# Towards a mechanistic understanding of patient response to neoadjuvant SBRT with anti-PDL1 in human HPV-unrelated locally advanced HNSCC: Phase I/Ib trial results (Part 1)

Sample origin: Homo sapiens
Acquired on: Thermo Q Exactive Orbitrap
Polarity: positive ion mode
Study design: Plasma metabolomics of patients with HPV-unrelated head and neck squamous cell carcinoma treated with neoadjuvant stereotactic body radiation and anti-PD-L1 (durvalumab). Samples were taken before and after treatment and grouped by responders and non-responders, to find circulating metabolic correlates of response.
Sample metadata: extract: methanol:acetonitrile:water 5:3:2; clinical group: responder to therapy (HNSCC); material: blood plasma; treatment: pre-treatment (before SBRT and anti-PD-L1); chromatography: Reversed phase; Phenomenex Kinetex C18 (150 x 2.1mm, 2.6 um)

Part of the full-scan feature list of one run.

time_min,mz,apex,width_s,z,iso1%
0.60,608.792,1.4e5,2,-,-
0.60,812.753,1.4e5,1,-,-
0.60,900.806,1.3e5,1,-,-
0.60,195.099,1.1e5,4,-,-
0.61,838.837,2.4e5,2,-,-
0.61,105.043,2.1e5,3,-,-
0.61,325.104,1.2e5,3,-,-
0.61,956.748,1.2e5,2,-,-
0.61,701.818,8.9e4,2,-,-
0.61,902.732,2.9e5,1,-,-
0.61,760.817,2.8e5,1,-,-
0.61,742.797,2.7e5,1,-,-
0.61,684.796,2.7e5,1,-,-
0.61,548.820,2.6e5,2,-,-
0.61,810.784,2.5e5,1,-,-
0.61,616.809,2.4e5,1,-,-
0.61,313.035,2.4e5,2,-,-
0.61,726.822,2.3e5,1,-,-
0.61,844.779,2.3e5,2,-,-
0.61,343.025,2.0e5,3,-,-
0.61,329.009,1.7e5,3,-,-
0.61,970.720,1.7e5,1,-,-
0.61,208.884,1.5e5,2,-,-
0.61,205.059,1.4e5,3,-,-
0.61,828.805,1.4e5,1,-,-
0.61,904.735,1.1e5,1,-,-
0.62,216.014,2.3e5,2,-,-
0.62,928.741,1.9e5,1,-,-
0.62,692.831,1.9e5,2,-,-
0.62,344.858,1.8e5,2,-,-
0.62,302.925,1.8e5,2,-,-
0.62,836.746,1.4e5,2,-,-
0.62,317.114,1.2e5,4,-,-
0.62,255.978,2.8e5,2,-,-
0.62,166.951,2.6e5,3,-,-
0.62,79.990,2.5e5,3,-,-
0.62,860.754,2.3e5,2,-,-
0.62,782.735,1.9e5,1,-,-
0.62,624.845,1.9e5,2,-,-
0.62,82.027,1.9e5,4,-,-
0.62,257.078,1.6e5,4,-,-
0.62,183.110,1.6e5,2,-,-
0.62,86.909,1.5e5,3,-,-
0.62,564.797,1.4e5,2,-,-
0.62,285.988,1.3e5,1,-,-
0.63,148.935,2.9e5,2,-,-
0.63,316.858,2.9e5,1,-,-
0.63,426.831,2.7e5,1,-,-
0.63,201.933,2.3e5,2,-,-
0.63,428.827,2.3e5,1,-,-
0.63,315.978,2.1e5,1,-,-
0.63,281.993,2.1e5,1,-,-
0.63,559.131,2.1e5,6,1,47
0.63,646.761,1.8e5,1,-,-
0.63,301.962,1.7e5,1,-,-
0.63,189.134,1.6e5,2,-,-
0.63,176.029,1.5e5,1,-,-
0.63,237.973,1.3e5,1,-,-
0.63,263.056,1.2e5,4,-,-
0.63,236.040,2.6e5,1,-,-
0.63,192.998,2.5e5,2,-,-
0.63,358.843,2.4e5,1,-,-
0.63,254.815,1.9e5,1,-,-
0.64,486.112,1.1e5,4,-,-
0.64,158.040,2.7e5,1,-,-
0.64,214.059,1.7e5,3,-,-
0.65,176.011,2.3e5,2,-,-
0.65,298.100,1.8e5,3,-,-
0.65,319.004,1.7e5,2,-,-
0.65,283.027,1.4e5,2,-,-
0.65,112.076,1.3e5,54,-,-
0.66,308.091,2.8e5,1,-,-
0.66,142.086,2.8e5,3,-,-
0.66,214.051,2.6e5,3,-,-
0.66,145.097,2.4e5,3,-,-
0.66,215.016,2.2e5,2,-,-
0.66,134.027,2.1e5,2,-,-
0.66,635.141,2.0e5,1,-,-
0.66,80.050,1.9e5,2,-,-
0.66,113.035,1.9e5,2,-,-
0.66,253.079,1.8e5,2,-,-
0.66,301.141,1.6e5,7,-,-
0.66,87.045,1.4e5,47,-,-
0.66,158.081,1.3e5,53,-,-
0.66,613.159,2.8e5,2,-,-
0.66,370.052,2.8e5,2,-,-
0.66,246.090,2.7e5,2,-,-
0.66,182.985,2.3e5,2,-,-
0.66,411.093,2.2e5,7,-,-
0.66,169.977,1.9e5,1,-,-
0.66,210.050,1.9e5,1,-,-
0.66,112.040,1.6e5,7,-,-
0.66,152.071,1.4e5,13,-,-
0.66,307.584,1.4e5,1,-,-
0.66,124.051,1.3e5,43,-,-
0.66,142.048,8.9e4,3,-,-
0.67,115.039,2.8e5,68,-,-
0.67,241.031,2.8e5,3,-,-
0.67,261.131,2.5e5,2,-,-
0.67,209.092,2.5e5,2,-,-
0.67,199.991,2.1e5,2,-,-
0.67,110.020,1.9e5,3,-,-
0.67,227.079,1.9e5,2,-,-
0.67,178.134,1.7e5,1,-,-
0.67,149.060,1.7e5,2,-,-
0.67,185.128,1.5e5,3,-,-
0.67,102.536,1.5e5,2,-,-
0.67,97.534,1.4e5,2,-,-
0.67,157.084,1.4e5,1,-,-
0.67,254.836,1.3e5,1,-,-
0.67,215.964,1.2e5,3,-,-
0.67,508.188,1.1e5,6,-,-
0.67,162.058,1.1e5,2,-,-
0.67,257.074,2.8e5,2,-,-
0.67,427.095,2.6e5,5,-,-
0.67,138.906,2.6e5,3,-,-
0.67,182.902,2.6e5,1,-,-
0.67,396.978,2.4e5,2,-,-
0.67,320.865,2.3e5,1,-,-
0.67,374.996,2.3e5,2,-,-
0.67,309.130,2.0e5,3,-,-
0.67,199.068,2.0e5,4,-,-
0.67,240.859,1.9e5,1,-,-
0.67,289.944,1.8e5,1,-,-
0.67,139.018,1.8e5,2,-,-
0.67,198.876,1.8e5,1,-,-
0.67,420.821,1.8e5,1,-,-
0.67,271.990,1.8e5,1,-,-
0.67,140.903,1.7e5,1,-,-
0.67,244.896,1.5e5,2,-,-
0.67,360.150,1.5e5,4,-,-
0.67,449.076,1.5e5,4,-,-
0.67,271.089,1.4e5,3,-,-
0.67,404.847,1.4e5,1,-,-
0.67,320.034,1.4e5,4,-,-
0.67,280.878,1.3e5,2,-,-
0.67,290.000,1.3e5,1,-,-
0.67,154.122,1.2e5,2,-,-
0.67,158.003,1.1e5,2,-,-
0.67,289.017,1.1e5,1,-,-
0.67,154.050,9.2e4,4,-,-
0.67,161.993,8.7e4,4,-,-
0.67,115.050,7.7e4,6,-,-
0.68,360.883,2.1e5,3,-,-
0.68,414.813,2.0e5,2,-,-
0.68,157.061,2.0e5,5,-,-
0.68,227.063,1.9e5,4,-,-
0.68,97.077,1.9e5,8,-,-
0.68,260.870,1.7e5,2,-,-
0.68,84.058,1.5e5,6,-,-
0.68,376.857,1.3e5,3,-,-
0.68,136.940,6.3e4,3,-,-
0.69,474.835,5.2e4,2,-,-
0.70,262.139,7.0e4,3,-,-
0.70,458.860,6.2e4,2,-,-
0.70,198.010,6.0e4,6,-,-
0.70,217.118,5.0e4,4,-,-
0.70,112.087,4.1e4,51,-,-
0.71,338.901,2.5e5,3,-,-
0.71,116.011,2.1e5,4,-,-
0.71,181.071,2.0e5,10,-,-
0.71,218.943,1.9e5,3,-,-
0.71,407.962,1.9e5,3,-,-
0.71,100.989,1.7e5,5,-,-
0.71,201.983,1.6e5,5,-,-
0.71,125.082,1.3e5,9,-,-
0.71,154.086,1.3e5,67,-,-
0.71,103.051,1.1e5,61,-,-
0.71,436.878,8.5e4,2,-,-
0.71,158.154,8.2e4,8,-,-
0.71,345.962,7.9e4,4,-,-
0.71,213.185,7.6e4,65,-,-
0.71,122.060,6.6e4,12,-,-
0.71,659.834,6.5e4,3,-,-
0.71,144.138,6.5e4,9,-,-
0.71,174.112,6.0e4,12,-,-
0.71,229.906,6.0e4,4,-,-
0.71,219.086,5.8e4,2,-,-
0.71,212.043,5.7e4,4,-,-
0.71,194.081,5.6e4,60,-,-
0.71,234.956,5.4e4,3,-,-
0.71,75.101,4.9e4,40,-,-
0.71,139.086,4.6e4,45,-,-
0.71,216.123,4.5e4,48,-,-
0.71,143.107,4.3e4,48,-,-
0.71,275.934,1.2e5,5,-,-
0.71,267.012,1.2e5,3,-,-
0.71,235.128,9.7e4,5,-,-
0.71,483.957,8.5e4,4,-,-
0.71,329.030,7.7e4,4,-,-
0.71,279.118,7.4e4,3,-,-
0.71,421.978,6.4e4,2,-,-
0.71,373.911,5.7e4,2,-,-
0.71,142.123,5.7e4,11,-,-
0.71,80.974,4.3e4,2,-,-
0.71,168.102,4.2e4,44,-,-
0.72,187.071,1.9e5,5,-,-
0.72,288.003,1.5e5,4,-,-
0.72,399.996,1.2e5,4,-,-
0.72,325.977,1.1e5,5,-,-
